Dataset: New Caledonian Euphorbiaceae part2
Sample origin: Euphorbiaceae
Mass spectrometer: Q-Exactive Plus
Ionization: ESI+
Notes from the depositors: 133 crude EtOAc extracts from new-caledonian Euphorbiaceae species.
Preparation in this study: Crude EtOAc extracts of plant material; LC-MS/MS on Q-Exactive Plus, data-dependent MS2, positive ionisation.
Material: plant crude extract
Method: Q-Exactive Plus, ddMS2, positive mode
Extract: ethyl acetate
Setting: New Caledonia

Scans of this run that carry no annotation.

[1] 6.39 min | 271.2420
| m/z | Height % |
| --- | --- |
| 81.0704 | 35 |
| 95.0859 | 48 |
| 107.0857 | 25 |
| 109.1014 | 50 |
| 119.0857 | 21 |
| 121.1013 | 33 |
| 123.1169 | 23 |
| 133.1013 | 24 |
| 135.1167 | 28 |
| 147.1167 | 31 |
| 149.1325 | 41 |
| 161.1323 | 38 |
| 163.1479 | 28 |
| 175.1480 | 38 |
| 189.1637 | 21 |
| 201.1637 | 31 |
| 215.1794 | 34 |
| 271.2417 | 100 |

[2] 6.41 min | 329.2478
| m/z | Height % |
| --- | --- |
| 81.0704 | 9 |
| 91.0546 | 15 |
| 93.0702 | 17 |
| 95.0859 | 11 |
| 105.0701 | 28 |
| 107.0858 | 29 |
| 109.1015 | 10 |
| 119.0856 | 15 |
| 121.1013 | 12 |
| 131.0853 | 9 |
| 133.1013 | 34 |
| 135.1167 | 100 |
| 145.1011 | 9 |
| 147.1167 | 24 |
| 187.1115 | 38 |
| 199.1475 | 10 |
| 213.1633 | 18 |
| 269.2257 | 11 |

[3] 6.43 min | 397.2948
| m/z | Height % |
| --- | --- |
| 55.0549 | 37 |
| 57.0342 | 20 |
| 67.0548 | 60 |
| 69.0705 | 69 |
| 79.0548 | 16 |
| 81.0704 | 100 |
| 83.0860 | 46 |
| 93.0703 | 28 |
| 95.0859 | 86 |
| 97.1015 | 33 |
| 105.0701 | 12 |
| 107.0858 | 21 |
| 109.1014 | 45 |
| 119.0857 | 12 |
| 121.1013 | 27 |
| 123.1170 | 19 |
| 133.1011 | 16 |
| 135.1168 | 15 |

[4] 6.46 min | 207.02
| m/z | Height % |
| --- | --- |
| 95.0860 | 4 |
| 115.9643 | 100 |
| 116.9727 | 4 |
| 123.1170 | 3 |
| 124.1204 | 5 |
| 133.9747 | 21 |
| 135.1169 | 2 |
| 136.1203 | 4 |
| 150.1357 | 2 |
| 151.0756 | 3 |
| 156.9903 | 2 |
| 174.0675 | 3 |
| 176.0831 | 3 |
| 177.0546 | 2 |
| 179.1066 | 3 |
| 184.0019 | 3 |
| 189.0909 | 6 |
| 192.0780 | 6 |

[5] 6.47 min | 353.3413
| m/z | Height % |
| --- | --- |
| 55.0549 | 28 |
| 57.0342 | 26 |
| 57.0706 | 53 |
| 67.0548 | 45 |
| 69.0705 | 57 |
| 71.0861 | 53 |
| 81.0704 | 83 |
| 83.0860 | 52 |
| 85.1017 | 24 |
| 93.0703 | 19 |
| 95.0859 | 100 |
| 97.1014 | 36 |
| 107.0859 | 14 |
| 109.1014 | 60 |
| 111.1169 | 10 |
| 121.1013 | 22 |
| 123.1170 | 19 |
| 135.1168 | 10 |

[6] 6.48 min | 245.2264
| m/z | Height % |
| --- | --- |
| 69.0705 | 24 |
| 81.0704 | 59 |
| 93.0702 | 33 |
| 95.0859 | 91 |
| 97.1015 | 30 |
| 107.0857 | 50 |
| 109.1014 | 58 |
| 121.1012 | 52 |
| 123.1169 | 40 |
| 135.1168 | 95 |
| 137.1325 | 21 |
| 147.1167 | 22 |
| 149.1324 | 100 |
| 161.1324 | 37 |
| 163.1479 | 46 |
| 175.1481 | 41 |
| 189.1636 | 45 |
| 245.2262 | 69 |

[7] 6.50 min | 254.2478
| m/z | Height % |
| --- | --- |
| 55.0549 | 30 |
| 57.0706 | 55 |
| 69.0705 | 77 |
| 71.0861 | 30 |
| 81.0704 | 38 |
| 83.0860 | 100 |
| 95.0859 | 37 |
| 97.0651 | 22 |
| 97.1015 | 68 |
| 100.0760 | 29 |
| 107.0858 | 20 |
| 109.1014 | 23 |
| 111.1171 | 23 |
| 114.0915 | 26 |
| 121.1013 | 29 |
| 135.1169 | 36 |
| 149.1325 | 21 |
| 219.2107 | 22 |

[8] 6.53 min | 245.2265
| m/z | Height % |
| --- | --- |
| 81.0704 | 64 |
| 83.0860 | 22 |
| 93.0703 | 27 |
| 95.0860 | 100 |
| 97.1016 | 35 |
| 107.0859 | 48 |
| 109.1014 | 69 |
| 119.0858 | 23 |
| 121.1014 | 70 |
| 123.1171 | 51 |
| 135.1170 | 72 |
| 147.1169 | 22 |
| 149.1326 | 88 |
| 161.1327 | 39 |
| 163.1480 | 38 |
| 175.1482 | 55 |
| 189.1639 | 52 |
| 245.2264 | 86 |

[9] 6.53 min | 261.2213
| m/z | Height % |
| --- | --- |
| 67.0549 | 50 |
| 79.0548 | 52 |
| 81.0704 | 72 |
| 93.0703 | 100 |
| 95.0860 | 67 |
| 107.0859 | 89 |
| 109.1014 | 33 |
| 119.0856 | 27 |
| 121.1014 | 92 |
| 131.0857 | 25 |
| 133.1013 | 26 |
| 135.1169 | 77 |
| 147.1169 | 27 |
| 149.1325 | 57 |
| 161.1325 | 27 |
| 163.1481 | 46 |
| 243.2108 | 57 |
| 261.2212 | 64 |

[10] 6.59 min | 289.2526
| m/z | Height % |
| --- | --- |
| 67.0549 | 4 |
| 69.0705 | 4 |
| 81.0703 | 11 |
| 93.0703 | 5 |
| 95.0858 | 8 |
| 107.0858 | 13 |
| 109.1014 | 12 |
| 121.1013 | 7 |
| 123.1169 | 19 |
| 125.0962 | 3 |
| 135.1169 | 5 |
| 149.1324 | 31 |
| 161.1323 | 4 |
| 163.1480 | 100 |
| 164.1514 | 5 |
| 175.1479 | 4 |
| 271.2417 | 3 |
| 289.2521 | 5 |

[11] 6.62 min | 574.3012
| m/z | Height % |
| --- | --- |
| 137.0598 | 4 |
| 163.0754 | 6 |
| 175.0751 | 3 |
| 177.0909 | 1 |
| 179.0338 | 2 |
| 179.0711 | 2 |
| 193.0498 | 2 |
| 203.0698 | 1 |
| 217.1222 | 8 |
| 218.1264 | 2 |
| 227.1065 | 2 |
| 235.1327 | 21 |
| 236.1365 | 5 |
| 245.1187 | 3 |
| 263.1276 | 100 |
| 264.1311 | 24 |
| 265.1339 | 1 |

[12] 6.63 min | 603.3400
| m/z | Height % |
| --- | --- |
| 137.0596 | 4 |
| 147.0437 | 2 |
| 163.0752 | 6 |
| 175.0754 | 3 |
| 177.0908 | 2 |
| 179.0338 | 2 |
| 179.0701 | 2 |
| 181.0491 | 2 |
| 193.0497 | 4 |
| 203.0702 | 1 |
| 217.1221 | 9 |
| 218.1255 | 1 |
| 227.1066 | 2 |
| 235.1326 | 20 |
| 236.1363 | 4 |
| 245.1169 | 6 |
| 263.1274 | 100 |
| 264.1307 | 22 |

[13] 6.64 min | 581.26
| m/z | Height % |
| --- | --- |
| 147.0808 | 3 |
| 285.1094 | 2 |
| 286.1131 | 2 |
| 317.1360 | 84 |
| 318.1395 | 100 |
| 319.1417 | 26 |
| 337.0597 | 3 |
| 355.0688 | 3 |

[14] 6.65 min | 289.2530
| m/z | Height % |
| --- | --- |
| 57.0705 | 3 |
| 67.0548 | 4 |
| 69.0704 | 3 |
| 81.0704 | 11 |
| 93.0703 | 6 |
| 95.0858 | 9 |
| 107.0860 | 12 |
| 109.1014 | 9 |
| 121.1013 | 7 |
| 123.1170 | 16 |
| 135.1167 | 4 |
| 147.1172 | 3 |
| 149.1326 | 28 |
| 161.1324 | 4 |
| 163.1482 | 100 |
| 164.1518 | 6 |
| 175.1485 | 4 |
| 289.2518 | 5 |

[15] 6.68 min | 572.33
| m/z | Height % |
| --- | --- |
| 89.0600 | 8 |
| 95.0859 | 4 |
| 121.1014 | 4 |
| 143.8599 | 4 |
| 225.1271 | 7 |
| 251.0240 | 5 |
| 271.8734 | 5 |
| 319.0682 | 5 |
| 363.2314 | 7 |
| 572.3279 | 100 |

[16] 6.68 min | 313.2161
| m/z | Height % |
| --- | --- |
| 99.0808 | 10 |
| 109.1015 | 9 |
| 161.0959 | 16 |
| 173.0962 | 9 |
| 187.1117 | 47 |
| 199.1118 | 11 |
| 201.1273 | 31 |
| 211.1114 | 13 |
| 212.1192 | 12 |
| 213.1274 | 26 |
| 215.1428 | 19 |
| 225.1272 | 47 |
| 227.1429 | 100 |
| 229.1584 | 9 |
| 239.1432 | 14 |
| 253.1580 | 8 |
| 295.2055 | 15 |
| 313.2148 | 10 |

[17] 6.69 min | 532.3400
| m/z | Height % |
| --- | --- |
| 55.0548 | 2 |
| 57.0341 | 1 |
| 67.0547 | 2 |
| 69.0703 | 2 |
| 81.0702 | 3 |
| 83.0858 | 2 |
| 95.0857 | 3 |
| 109.1012 | 1 |
| 117.0334 | 3 |
| 145.0281 | 38 |
| 146.0314 | 5 |
| 149.0593 | 1 |
| 177.0542 | 100 |
| 178.0575 | 15 |

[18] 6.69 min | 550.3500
| m/z | Height % |
| --- | --- |
| 117.0333 | 3 |
| 145.0281 | 40 |
| 146.0316 | 5 |
| 149.0595 | 1 |
| 177.0542 | 100 |
| 178.0576 | 15 |

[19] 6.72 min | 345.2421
| m/z | Height % |
| --- | --- |
| 93.0703 | 20 |
| 95.0859 | 25 |
| 107.0858 | 32 |
| 109.1015 | 23 |
| 119.0856 | 24 |
| 121.1012 | 41 |
| 123.1169 | 32 |
| 131.0856 | 18 |
| 133.1012 | 28 |
| 135.1168 | 100 |
| 149.0961 | 28 |
| 161.1325 | 16 |
| 163.1116 | 18 |
| 173.1325 | 19 |
| 187.1477 | 18 |
| 201.1637 | 17 |
| 257.2262 | 19 |
| 345.2417 | 18 |

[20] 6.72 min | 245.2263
| m/z | Height % |
| --- | --- |
| 55.0549 | 14 |
| 69.0705 | 21 |
| 81.0704 | 38 |
| 83.0860 | 12 |
| 93.0703 | 17 |
| 95.0859 | 38 |
| 97.1015 | 60 |
| 107.0858 | 29 |
| 109.1014 | 33 |
| 121.1012 | 28 |
| 123.1169 | 21 |
| 135.1168 | 43 |
| 149.1324 | 100 |
| 161.1325 | 19 |
| 163.1480 | 73 |
| 175.1481 | 49 |
| 189.1636 | 51 |
| 245.2262 | 74 |

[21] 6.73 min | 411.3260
| m/z | Height % |
| --- | --- |
| 69.0705 | 20 |
| 81.0703 | 33 |
| 83.0860 | 69 |
| 93.0702 | 23 |
| 95.0859 | 62 |
| 107.0858 | 60 |
| 109.1013 | 35 |
| 119.0856 | 63 |
| 121.1013 | 92 |
| 133.1013 | 48 |
| 135.1167 | 38 |
| 147.1167 | 30 |
| 149.1326 | 22 |
| 163.1481 | 26 |
| 175.1480 | 55 |
| 177.1636 | 43 |
| 189.1636 | 100 |
| 191.1800 | 21 |

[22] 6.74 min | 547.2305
| m/z | Height % |
| --- | --- |
| 89.0601 | 6 |
| 143.0670 | 1 |
| 145.0281 | 8 |
| 177.0544 | 26 |
| 285.1095 | 100 |
| 286.1128 | 28 |
| 476.1331 | 1 |
| 487.3777 | 1 |
| 490.1411 | 2 |

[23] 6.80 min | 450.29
| m/z | Height % |
| --- | --- |
| 57.0708 | 2 |
| 89.0601 | 3 |
| 117.0339 | 3 |
| 145.0286 | 44 |
| 146.0319 | 6 |
| 149.0596 | 2 |
| 177.0548 | 100 |
| 178.0582 | 18 |

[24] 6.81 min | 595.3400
| m/z | Height % |
| --- | --- |
| 255.0521 | 1 |
| 303.0884 | 3 |
| 309.0994 | 2 |
| 480.2174 | 22 |
| 481.2204 | 3 |
| 494.2316 | 6 |
| 495.2407 | 35 |
| 496.2472 | 21 |
| 497.2537 | 3 |
| 511.2717 | 72 |
| 512.2759 | 11 |
| 513.2813 | 8 |
| 529.2823 | 100 |
| 530.2863 | 13 |
| 531.2980 | 47 |
| 532.2990 | 7 |
| 552.2991 | 1 |
| 571.3279 | 5 |

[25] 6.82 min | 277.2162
| m/z | Height % |
| --- | --- |
| 67.0549 | 45 |
| 69.0705 | 10 |
| 79.0548 | 29 |
| 81.0704 | 41 |
| 83.0860 | 13 |
| 91.0547 | 10 |
| 93.0703 | 56 |
| 95.0860 | 31 |
| 107.0859 | 38 |
| 109.1015 | 11 |
| 119.0859 | 9 |
| 121.1014 | 100 |
| 133.1013 | 12 |
| 135.1169 | 61 |
| 147.1167 | 10 |
| 149.1325 | 21 |
| 159.1167 | 8 |
| 277.2162 | 22 |

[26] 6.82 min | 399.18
| m/z | Height % |
| --- | --- |
| 132.9958 | 15 |
| 144.9949 | 17 |
| 159.0117 | 14 |
| 171.0114 | 15 |
| 172.9902 | 30 |
| 173.0273 | 13 |
| 174.9901 | 16 |
| 176.9854 | 61 |
| 185.0109 | 15 |
| 187.0060 | 62 |
| 189.0054 | 24 |
| 191.0008 | 100 |
| 201.0217 | 47 |
| 203.0214 | 13 |
| 205.0164 | 53 |
| 215.0378 | 26 |
| 219.0320 | 19 |
| 241.0533 | 13 |

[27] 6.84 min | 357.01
| m/z | Height % |
| --- | --- |
| 115.9643 | 1 |
| 268.9947 | 1 |
| 313.9932 | 1 |
| 320.0428 | 1 |
| 324.9852 | 1 |
| 340.9933 | 5 |
| 341.9873 | 39 |
| 342.9916 | 2 |
| 357.0108 | 100 |

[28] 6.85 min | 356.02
| m/z | Height % |
| --- | --- |
| 109.1011 | 2 |
| 266.9966 | 3 |
| 268.9940 | 2 |
| 311.9944 | 4 |
| 320.0431 | 2 |
| 322.9857 | 3 |
| 324.9851 | 1 |
| 339.9896 | 100 |
| 340.9931 | 32 |
| 341.9867 | 48 |
| 356.0164 | 90 |

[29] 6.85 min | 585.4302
| m/z | Height % |
| --- | --- |
| 69.0704 | 19 |
| 81.0704 | 34 |
| 93.0703 | 20 |
| 95.0860 | 31 |
| 107.0855 | 29 |
| 119.0859 | 18 |
| 121.1012 | 31 |
| 123.1170 | 42 |
| 133.1011 | 18 |
| 135.1168 | 100 |
| 147.0805 | 57 |
| 149.1328 | 22 |
| 161.0962 | 21 |
| 187.1486 | 20 |
| 199.1115 | 25 |
| 229.1948 | 21 |
| 267.2119 | 29 |
| 283.2060 | 23 |

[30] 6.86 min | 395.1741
| m/z | Height % |
| --- | --- |
| 57.0705 | 4 |
| 63.9920 | 8 |
| 71.0861 | 1 |
| 81.0703 | 3 |
| 85.0652 | 2 |
| 89.0601 | 3 |
| 95.0860 | 4 |
| 96.0812 | 2 |
| 98.0968 | 100 |
| 99.1001 | 3 |
| 109.1015 | 1 |
| 182.1539 | 16 |
| 294.0898 | 2 |
| 311.1170 | 51 |
| 312.1201 | 4 |
| 329.1967 | 2 |
| 395.1753 | 1 |

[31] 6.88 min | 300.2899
| m/z | Height % |
| --- | --- |
| 57.0706 | 13 |
| 58.0658 | 1 |
| 62.0607 | 100 |
| 67.0548 | 1 |
| 69.0705 | 1 |
| 71.0861 | 10 |
| 81.0703 | 4 |
| 83.0859 | 4 |
| 85.1017 | 7 |
| 95.0859 | 6 |
| 97.1014 | 1 |
| 104.0708 | 1 |
| 109.1015 | 4 |
| 151.0750 | 4 |
| 282.2768 | 5 |
| 283.2617 | 11 |
| 300.2901 | 3 |

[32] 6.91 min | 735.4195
| m/z | Height % |
| --- | --- |
| 122.0582 | 3 |
| 181.0714 | 4 |
| 237.0851 | 4 |
| 253.0796 | 5 |
| 314.1857 | 3 |
| 370.1988 | 3 |
| 371.2064 | 4 |
| 441.2357 | 16 |
| 457.2312 | 100 |
| 458.2348 | 10 |
| 471.2063 | 4 |
| 472.2176 | 4 |
| 499.2393 | 4 |
| 513.2563 | 4 |
| 514.2668 | 5 |
| 679.3545 | 9 |
| 717.4074 | 2 |
| 735.4185 | 45 |

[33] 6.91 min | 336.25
| m/z | Height % |
| --- | --- |
| 140.9845 | 28 |
| 143.0003 | 26 |
| 155.0004 | 27 |
| 157.0158 | 67 |
| 159.0114 | 48 |
| 169.0159 | 36 |
| 170.9951 | 41 |
| 172.9904 | 29 |
| 174.9903 | 80 |
| 176.9854 | 54 |
| 185.0108 | 46 |
| 187.0062 | 30 |
| 189.0058 | 100 |
| 190.0086 | 25 |
| 191.0010 | 74 |
| 203.0213 | 28 |
| 225.0421 | 33 |
| 227.0377 | 32 |

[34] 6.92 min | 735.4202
| m/z | Height % |
| --- | --- |
| 179.0427 | 3 |
| 181.0713 | 4 |
| 236.1497 | 5 |
| 237.0843 | 4 |
| 253.0790 | 5 |
| 370.1974 | 3 |
| 371.2042 | 5 |
| 441.2361 | 14 |
| 442.2394 | 7 |
| 457.2311 | 100 |
| 458.2340 | 40 |
| 471.2091 | 3 |
| 513.2558 | 4 |
| 514.2659 | 6 |
| 515.2670 | 3 |
| 679.3525 | 9 |
| 680.3563 | 5 |
| 735.4183 | 25 |

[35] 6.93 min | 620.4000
| m/z | Height % |
| --- | --- |
| 91.0546 | 2 |
| 95.0859 | 3 |
| 107.0860 | 3 |
| 109.1018 | 2 |
| 119.0495 | 5 |
| 121.1014 | 2 |
| 133.1012 | 2 |
| 147.0441 | 100 |
| 148.0474 | 11 |
| 165.0547 | 29 |
| 166.0582 | 3 |
| 175.1482 | 2 |
| 177.1640 | 5 |
| 189.1639 | 2 |
| 201.1637 | 2 |
| 203.1796 | 5 |
| 205.1587 | 11 |
| 206.1622 | 2 |

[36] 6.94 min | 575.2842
| m/z | Height % |
| --- | --- |
| 106.9638 | 1 |
| 117.0547 | 1 |
| 142.9387 | 4 |
| 195.0598 | 1 |
| 233.1532 | 1 |
| 239.0872 | 2 |
| 263.1264 | 1 |
| 265.1017 | 1 |
| 282.1996 | 1 |
| 455.3347 | 34 |
| 456.3386 | 3 |
| 471.3277 | 1 |
| 495.3277 | 7 |
| 496.3311 | 1 |
| 509.0512 | 1 |
| 575.2817 | 100 |

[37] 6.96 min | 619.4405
| m/z | Height % |
| --- | --- |
| 147.0441 | 3 |
| 165.0552 | 1 |
| 437.2356 | 1 |
| 499.3609 | 4 |
| 500.3658 | 1 |
| 619.4393 | 100 |

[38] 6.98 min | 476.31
| m/z | Height % |
| --- | --- |
| 63.8936 | 3 |
| 117.0339 | 3 |
| 145.0286 | 49 |
| 146.0320 | 7 |
| 149.0600 | 2 |
| 177.0549 | 100 |
| 178.0582 | 17 |

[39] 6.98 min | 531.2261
| m/z | Height % |
| --- | --- |
| 131.0004 | 4 |
| 143.0004 | 3 |
| 145.0286 | 33 |
| 157.0161 | 3 |
| 167.0366 | 3 |
| 169.0163 | 4 |
| 170.9952 | 6 |
| 171.0314 | 3 |
| 174.9904 | 13 |
| 177.0549 | 100 |
| 178.0582 | 6 |
| 181.0525 | 3 |
| 185.0110 | 12 |
| 189.0059 | 20 |
| 199.0266 | 9 |
| 203.0217 | 7 |
| 227.0218 | 5 |
| 239.0580 | 3 |

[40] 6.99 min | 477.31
| m/z | Height % |
| --- | --- |
| 89.0391 | 1 |
| 117.0341 | 4 |
| 118.0374 | 2 |
| 145.0290 | 49 |
| 146.0323 | 27 |
| 147.0345 | 3 |
| 149.0602 | 2 |
| 150.0636 | 1 |
| 177.0553 | 100 |
| 178.0587 | 62 |
| 179.0606 | 10 |

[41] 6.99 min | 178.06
| m/z | Height % |
| --- | --- |
| 89.0393 | 8 |
| 117.0341 | 43 |
| 118.0374 | 6 |
| 134.0368 | 3 |
| 135.0448 | 2 |
| 145.0289 | 100 |
| 146.0322 | 18 |
| 149.0602 | 19 |
| 150.0635 | 3 |
| 163.0394 | 1 |
| 178.0586 | 4 |

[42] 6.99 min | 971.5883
| m/z | Height % |
| --- | --- |
| 91.0501 | 2 |
| 133.8270 | 2 |
| 136.8849 | 1 |
| 177.0552 | 19 |
| 182.2069 | 1 |
| 233.1019 | 1 |
| 303.1829 | 2 |
| 303.2175 | 49 |
| 304.2206 | 6 |
| 321.2285 | 53 |
| 322.2303 | 2 |
| 339.2387 | 11 |
| 479.2637 | 2 |
| 497.2886 | 100 |
| 498.2931 | 16 |
| 674.7932 | 2 |
| 760.7908 | 2 |
| 919.4877 | 2 |

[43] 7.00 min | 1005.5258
| m/z | Height % |
| --- | --- |
| 145.0289 | 17 |
| 170.9956 | 5 |
| 174.9907 | 9 |
| 177.0554 | 100 |
| 178.0588 | 7 |
| 181.0529 | 3 |
| 185.0115 | 11 |
| 189.0063 | 20 |
| 199.0272 | 10 |
| 203.0221 | 10 |
| 211.0276 | 3 |
| 213.0428 | 4 |
| 225.0430 | 4 |
| 227.0223 | 3 |
| 239.0587 | 6 |
| 271.0123 | 3 |
| 335.1551 | 4 |
| 531.2576 | 3 |

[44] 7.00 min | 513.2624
| m/z | Height % |
| --- | --- |
| 53.9059 | 2 |
| 57.0709 | 5 |
| 60.0453 | 3 |
| 71.0864 | 4 |
| 89.0606 | 21 |
| 109.1013 | 3 |
| 133.0866 | 5 |
| 269.0343 | 4 |
| 305.3110 | 2 |
| 319.1958 | 100 |
| 320.1990 | 10 |
| 337.2067 | 34 |
| 469.2780 | 3 |

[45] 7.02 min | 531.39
| m/z | Height % |
| --- | --- |
| 63.9116 | 4 |
| 145.0285 | 8 |
| 157.0160 | 1 |
| 167.0370 | 1 |
| 169.0160 | 1 |
| 170.9955 | 1 |
| 171.0314 | 1 |
| 174.9904 | 3 |
| 177.0548 | 26 |
| 178.0583 | 1 |
| 185.0111 | 3 |
| 189.0059 | 6 |
| 199.0266 | 2 |
| 203.0219 | 2 |
| 215.0213 | 1 |
| 227.0220 | 1 |
| 349.1837 | 1 |
| 531.3873 | 100 |

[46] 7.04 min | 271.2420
| m/z | Height % |
| --- | --- |
| 81.0704 | 90 |
| 93.0703 | 44 |
| 95.0859 | 73 |
| 107.0858 | 65 |
| 109.1014 | 68 |
| 119.0857 | 34 |
| 121.1014 | 63 |
| 123.1170 | 62 |
| 133.1013 | 35 |
| 135.1169 | 62 |
| 147.1168 | 39 |
| 149.1325 | 60 |
| 161.1323 | 46 |
| 175.1483 | 46 |
| 189.1637 | 40 |
| 201.1635 | 32 |
| 215.1796 | 60 |
| 271.2416 | 100 |

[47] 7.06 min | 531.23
| m/z | Height % |
| --- | --- |
| 117.0334 | 2 |
| 131.0001 | 3 |
| 145.0284 | 36 |
| 154.9997 | 2 |
| 157.0156 | 3 |
| 167.0364 | 2 |
| 169.0157 | 3 |
| 170.9951 | 5 |
| 171.0317 | 2 |
| 174.9899 | 8 |
| 177.0546 | 100 |
| 178.0579 | 6 |
| 181.0516 | 2 |
| 185.0107 | 9 |
| 189.0056 | 15 |
| 199.0265 | 6 |
| 203.0213 | 6 |
| 227.0212 | 3 |

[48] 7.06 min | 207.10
| m/z | Height % |
| --- | --- |
| 115.9643 | 100 |
| 116.9729 | 3 |
| 133.9747 | 19 |
| 142.9749 | 2 |
| 151.0755 | 6 |
| 156.9909 | 2 |
| 158.0727 | 2 |
| 159.0806 | 5 |
| 165.9912 | 2 |
| 174.0677 | 7 |
| 176.0832 | 8 |
| 177.0548 | 7 |
| 177.0908 | 3 |
| 179.1065 | 11 |
| 184.0016 | 4 |
| 189.0910 | 14 |
| 192.0780 | 16 |
| 207.1016 | 94 |

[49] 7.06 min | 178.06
| m/z | Height % |
| --- | --- |
| 89.0390 | 8 |
| 91.0547 | 1 |
| 117.0338 | 43 |
| 118.0371 | 6 |
| 134.0363 | 3 |
| 135.0444 | 3 |
| 145.0285 | 100 |
| 146.0318 | 18 |
| 149.0598 | 21 |
| 150.0630 | 3 |
| 155.9749 | 1 |
| 161.0600 | 1 |
| 163.0392 | 2 |
| 178.0580 | 4 |

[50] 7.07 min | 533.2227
| m/z | Height % |
| --- | --- |
| 117.0337 | 3 |
| 145.0284 | 37 |
| 146.0317 | 5 |
| 171.0112 | 2 |
| 174.9901 | 2 |
| 176.9853 | 5 |
| 177.0546 | 100 |
| 178.0580 | 14 |
| 179.0599 | 2 |
| 185.0109 | 2 |
| 187.0065 | 3 |
| 189.0058 | 4 |
| 191.0008 | 10 |
| 201.0214 | 3 |
| 205.0160 | 3 |
| 229.0170 | 2 |

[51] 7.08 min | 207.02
| m/z | Height % |
| --- | --- |
| 64.0046 | 3 |
| 74.9380 | 1 |
| 84.9462 | 1 |
| 115.9643 | 100 |
| 116.9728 | 4 |
| 133.9747 | 22 |
| 142.9750 | 2 |
| 151.0752 | 2 |
| 156.9905 | 2 |
| 165.9909 | 2 |
| 174.0675 | 2 |
| 176.0830 | 2 |
| 177.0546 | 2 |
| 179.1067 | 3 |
| 184.0013 | 3 |
| 189.0909 | 5 |
| 192.0780 | 3 |

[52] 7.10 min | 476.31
| m/z | Height % |
| --- | --- |
| 65.9701 | 1 |
| 69.0703 | 1 |
| 81.0704 | 2 |
| 89.0599 | 2 |
| 95.0859 | 2 |
| 109.1020 | 1 |
| 117.0340 | 1 |
| 121.1006 | 1 |
| 145.0284 | 45 |
| 146.0317 | 6 |
| 149.0595 | 1 |
| 177.0547 | 100 |
| 178.0584 | 13 |
| 416.3119 | 2 |

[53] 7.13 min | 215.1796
| m/z | Height % |
| --- | --- |
| 81.0704 | 20 |
| 93.0703 | 11 |
| 95.0859 | 14 |
| 105.0703 | 19 |
| 107.0859 | 15 |
| 109.1015 | 6 |
| 119.0857 | 21 |
| 121.1014 | 20 |
| 131.0856 | 15 |
| 133.1013 | 21 |
| 135.1170 | 12 |
| 141.0004 | 5 |
| 145.1012 | 29 |
| 147.1169 | 9 |
| 159.1168 | 37 |
| 173.1326 | 19 |
| 187.1482 | 11 |
| 215.1794 | 100 |

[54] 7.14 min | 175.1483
| m/z | Height % |
| --- | --- |
| 55.0549 | 4 |
| 67.0548 | 4 |
| 69.0705 | 7 |
| 79.0547 | 3 |
| 81.0704 | 27 |
| 91.0548 | 8 |
| 92.9038 | 3 |
| 93.0703 | 15 |
| 95.0860 | 21 |
| 105.0703 | 34 |
| 107.0859 | 13 |
| 116.9721 | 3 |
| 119.0858 | 63 |
| 133.1013 | 50 |
| 133.9303 | 12 |
| 147.1169 | 27 |
| 151.9409 | 8 |
| 175.1482 | 100 |

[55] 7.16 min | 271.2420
| m/z | Height % |
| --- | --- |
| 81.0704 | 36 |
| 95.0860 | 53 |
| 105.0703 | 19 |
| 107.0859 | 33 |
| 109.1015 | 59 |
| 119.0858 | 25 |
| 121.1014 | 42 |
| 123.1170 | 29 |
| 135.1170 | 39 |
| 147.1169 | 26 |
| 149.1324 | 42 |
| 161.1325 | 41 |
| 163.1481 | 25 |
| 175.1484 | 39 |
| 189.1637 | 22 |
| 201.1638 | 35 |
| 215.1792 | 29 |
| 271.2419 | 100 |

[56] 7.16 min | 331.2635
| m/z | Height % |
| --- | --- |
| 67.0548 | 18 |
| 81.0703 | 44 |
| 93.0704 | 21 |
| 95.0860 | 55 |
| 105.0700 | 14 |
| 107.0859 | 45 |
| 109.1015 | 44 |
| 119.0856 | 14 |
| 121.1016 | 32 |
| 123.1170 | 38 |
| 133.1009 | 13 |
| 135.1171 | 34 |
| 147.1171 | 18 |
| 149.1326 | 67 |
| 161.1326 | 24 |
| 163.1481 | 100 |
| 175.1480 | 21 |
| 271.2421 | 9 |

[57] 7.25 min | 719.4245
| m/z | Height % |
| --- | --- |
| 94.0267 | 1 |
| 159.0767 | 1 |
| 163.0478 | 1 |
| 177.0546 | 1 |
| 301.1778 | 1 |
| 344.2199 | 1 |
| 370.1988 | 8 |
| 441.2357 | 19 |
| 442.2400 | 2 |
| 663.3633 | 1 |
| 719.4236 | 100 |

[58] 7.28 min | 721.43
| m/z | Height % |
| --- | --- |
| 94.0270 | 4 |
| 159.0773 | 2 |
| 163.0488 | 3 |
| 370.2000 | 11 |
| 371.2036 | 15 |
| 372.2053 | 2 |
| 441.2379 | 23 |
| 442.2407 | 35 |
| 443.2435 | 8 |
| 664.3638 | 2 |
| 721.4263 | 100 |

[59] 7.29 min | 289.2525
| m/z | Height % |
| --- | --- |
| 64.0809 | 5 |
| 67.0550 | 4 |
| 69.0705 | 4 |
| 81.0705 | 11 |
| 93.0704 | 6 |
| 95.0860 | 9 |
| 107.0859 | 10 |
| 109.1016 | 12 |
| 121.1015 | 6 |
| 123.1171 | 17 |
| 133.1013 | 2 |
| 135.1169 | 5 |
| 149.1326 | 29 |
| 161.1321 | 3 |
| 163.1482 | 100 |
| 164.1516 | 6 |
| 175.1481 | 4 |
| 289.2531 | 4 |

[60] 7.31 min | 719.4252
| m/z | Height % |
| --- | --- |
| 89.0602 | 1 |
| 94.0270 | 2 |
| 174.8802 | 1 |
| 184.0613 | 1 |
| 285.7479 | 1 |
| 301.1769 | 1 |
| 325.8020 | 1 |
| 370.1983 | 8 |
| 381.0232 | 1 |
| 441.2361 | 20 |
| 441.2925 | 1 |
| 442.2387 | 2 |
| 444.4256 | 1 |
| 445.3613 | 1 |
| 606.0580 | 1 |
| 719.4236 | 100 |

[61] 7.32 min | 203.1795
| m/z | Height % |
| --- | --- |
| 67.0550 | 7 |
| 69.0706 | 5 |
| 81.0706 | 26 |
| 93.0705 | 12 |
| 95.0862 | 100 |
| 96.0895 | 5 |
| 105.0705 | 17 |
| 107.0861 | 35 |
| 109.1017 | 53 |
| 119.0860 | 14 |
| 121.1017 | 22 |
| 123.1173 | 7 |
| 133.1015 | 20 |
| 135.1170 | 3 |
| 147.1171 | 42 |
| 161.1329 | 12 |
| 175.1487 | 10 |
| 203.1799 | 100 |

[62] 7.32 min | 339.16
| m/z | Height % |
| --- | --- |
| 132.9959 | 19 |
| 144.9961 | 17 |
| 155.0166 | 15 |
| 159.0114 | 26 |
| 167.0164 | 20 |
| 169.0316 | 18 |
| 171.0115 | 22 |
| 172.9907 | 40 |
| 173.0271 | 18 |
| 176.9857 | 60 |
| 185.0275 | 14 |
| 187.0064 | 46 |
| 189.0060 | 21 |
| 191.0012 | 100 |
| 201.0221 | 24 |
| 205.0171 | 19 |
| 213.0227 | 13 |
| 227.0373 | 18 |

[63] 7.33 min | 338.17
| m/z | Height % |
| --- | --- |
| 131.0006 | 26 |
| 143.0007 | 18 |
| 153.0215 | 22 |
| 157.0164 | 25 |
| 165.0213 | 19 |
| 167.0370 | 22 |
| 169.0164 | 29 |
| 170.9960 | 50 |
| 171.0319 | 19 |
| 174.9906 | 67 |
| 176.9858 | 17 |
| 183.0325 | 17 |
| 185.0115 | 51 |
| 189.0063 | 100 |
| 191.0013 | 31 |
| 199.0270 | 19 |
| 203.0215 | 22 |
| 225.0425 | 24 |

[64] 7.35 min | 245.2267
| m/z | Height % |
| --- | --- |
| 67.0549 | 31 |
| 81.0704 | 53 |
| 91.0547 | 32 |
| 93.0703 | 40 |
| 95.0860 | 59 |
| 105.0702 | 41 |
| 107.0859 | 35 |
| 109.1016 | 34 |
| 119.0858 | 60 |
| 121.1014 | 48 |
| 133.1013 | 82 |
| 147.1169 | 68 |
| 149.1326 | 31 |
| 161.1325 | 71 |
| 163.1483 | 34 |
| 175.1482 | 48 |
| 189.1638 | 31 |
| 245.2264 | 100 |

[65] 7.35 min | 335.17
| m/z | Height % |
| --- | --- |
| 72.9376 | 8 |
| 81.0703 | 6 |
| 128.9636 | 6 |
| 189.0056 | 5 |
| 201.0364 | 5 |
| 215.0534 | 6 |
| 237.0571 | 18 |
| 241.0511 | 6 |
| 243.0661 | 7 |
| 255.0660 | 16 |
| 275.0726 | 6 |
| 281.0998 | 10 |
| 283.1147 | 23 |
| 285.1301 | 8 |
| 329.1190 | 14 |
| 331.1353 | 47 |
| 333.1511 | 100 |
| 335.1670 | 64 |

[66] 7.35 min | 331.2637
| m/z | Height % |
| --- | --- |
| 67.0550 | 14 |
| 69.0705 | 10 |
| 81.0705 | 22 |
| 93.0704 | 10 |
| 95.0861 | 16 |
| 107.0860 | 31 |
| 109.1016 | 45 |
| 121.1015 | 15 |
| 123.1171 | 33 |
| 135.1169 | 10 |
| 147.1168 | 7 |
| 149.1327 | 30 |
| 161.1325 | 14 |
| 163.1483 | 100 |
| 175.1485 | 9 |
| 187.1486 | 9 |
| 201.1635 | 9 |
| 271.2417 | 9 |

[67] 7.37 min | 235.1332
| m/z | Height % |
| --- | --- |
| 151.0755 | 17 |
| 162.0677 | 7 |
| 163.0755 | 3 |
| 165.0912 | 7 |
| 175.0757 | 3 |
| 176.0836 | 2 |
| 177.0913 | 11 |
| 178.0626 | 4 |
| 179.0704 | 8 |
| 186.1041 | 3 |
| 188.0834 | 10 |
| 189.0911 | 6 |
| 191.1068 | 3 |
| 192.0782 | 12 |
| 193.0860 | 11 |
| 202.0990 | 8 |
| 217.1226 | 14 |
| 235.1331 | 100 |

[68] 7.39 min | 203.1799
| m/z | Height % |
| --- | --- |
| 67.0550 | 7 |
| 69.0706 | 6 |
| 79.0550 | 6 |
| 81.0705 | 24 |
| 93.0705 | 21 |
| 95.0861 | 48 |
| 105.0703 | 12 |
| 107.0860 | 43 |
| 109.1017 | 35 |
| 119.0860 | 12 |
| 121.1016 | 39 |
| 123.1172 | 8 |
| 133.1015 | 26 |
| 135.1171 | 6 |
| 147.1171 | 55 |
| 161.1327 | 13 |
| 175.1485 | 7 |
| 203.1798 | 100 |

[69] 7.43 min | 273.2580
| m/z | Height % |
| --- | --- |
| 67.0549 | 20 |
| 69.0706 | 30 |
| 81.0705 | 71 |
| 83.0861 | 19 |
| 93.0705 | 33 |
| 95.0860 | 100 |
| 107.0859 | 63 |
| 109.1016 | 80 |
| 121.1013 | 46 |
| 123.1170 | 48 |
| 135.1170 | 49 |
| 149.1326 | 71 |
| 163.1484 | 64 |
| 175.1490 | 18 |
| 177.1640 | 25 |
| 189.1640 | 18 |
| 203.1797 | 20 |
| 273.2575 | 33 |

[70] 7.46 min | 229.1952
| m/z | Height % |
| --- | --- |
| 81.0704 | 20 |
| 93.0704 | 17 |
| 95.0860 | 35 |
| 105.0703 | 21 |
| 107.0859 | 19 |
| 109.1015 | 18 |
| 119.0859 | 18 |
| 121.1014 | 23 |
| 131.0857 | 13 |
| 133.1013 | 40 |
| 135.1171 | 18 |
| 145.1012 | 21 |
| 147.1169 | 38 |
| 159.1169 | 33 |
| 173.1325 | 62 |
| 187.1484 | 16 |
| 201.1641 | 11 |
| 229.1951 | 100 |

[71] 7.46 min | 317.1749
| m/z | Height % |
| --- | --- |
| 55.0549 | 16 |
| 69.0705 | 16 |
| 81.0703 | 14 |
| 83.0861 | 13 |
| 97.1016 | 18 |
| 147.0804 | 100 |
| 161.0599 | 34 |
| 173.0598 | 79 |
| 173.0961 | 14 |
| 175.0754 | 89 |
| 187.0752 | 58 |
| 189.0910 | 15 |
| 201.0908 | 23 |
| 215.1066 | 18 |
| 230.1304 | 17 |
| 243.1016 | 16 |
| 243.1381 | 16 |
| 317.1740 | 75 |

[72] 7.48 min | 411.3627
| m/z | Height % |
| --- | --- |
| 69.0706 | 44 |
| 81.0705 | 43 |
| 83.0861 | 36 |
| 95.0861 | 100 |
| 107.0860 | 51 |
| 109.1016 | 62 |
| 121.1015 | 56 |
| 123.1172 | 30 |
| 133.1015 | 25 |
| 135.1170 | 60 |
| 147.1169 | 34 |
| 149.1327 | 37 |
| 161.1326 | 38 |
| 163.1483 | 26 |
| 175.1483 | 39 |
| 187.1484 | 26 |
| 189.1641 | 44 |
| 203.1798 | 26 |

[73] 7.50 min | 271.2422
| m/z | Height % |
| --- | --- |
| 81.0704 | 36 |
| 93.0704 | 22 |
| 95.0860 | 40 |
| 107.0858 | 29 |
| 109.1015 | 50 |
| 119.0857 | 23 |
| 121.1013 | 30 |
| 123.1171 | 28 |
| 135.1171 | 27 |
| 147.1168 | 26 |
| 149.1325 | 32 |
| 161.1324 | 27 |
| 175.1484 | 22 |
| 187.1485 | 26 |
| 189.1636 | 24 |
| 201.1639 | 29 |
| 215.1795 | 49 |
| 271.2417 | 100 |

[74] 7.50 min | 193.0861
| m/z | Height % |
| --- | --- |
| 95.0859 | 4 |
| 105.0701 | 6 |
| 115.0544 | 6 |
| 117.0700 | 2 |
| 118.9677 | 2 |
| 133.0646 | 4 |
| 135.0443 | 5 |
| 135.1166 | 2 |
| 137.0597 | 19 |
| 147.0804 | 15 |
| 151.9411 | 2 |
| 160.0522 | 10 |
| 165.0910 | 28 |
| 168.9804 | 2 |
| 175.0754 | 57 |
| 176.0791 | 4 |
| 178.0622 | 16 |
| 193.0861 | 100 |
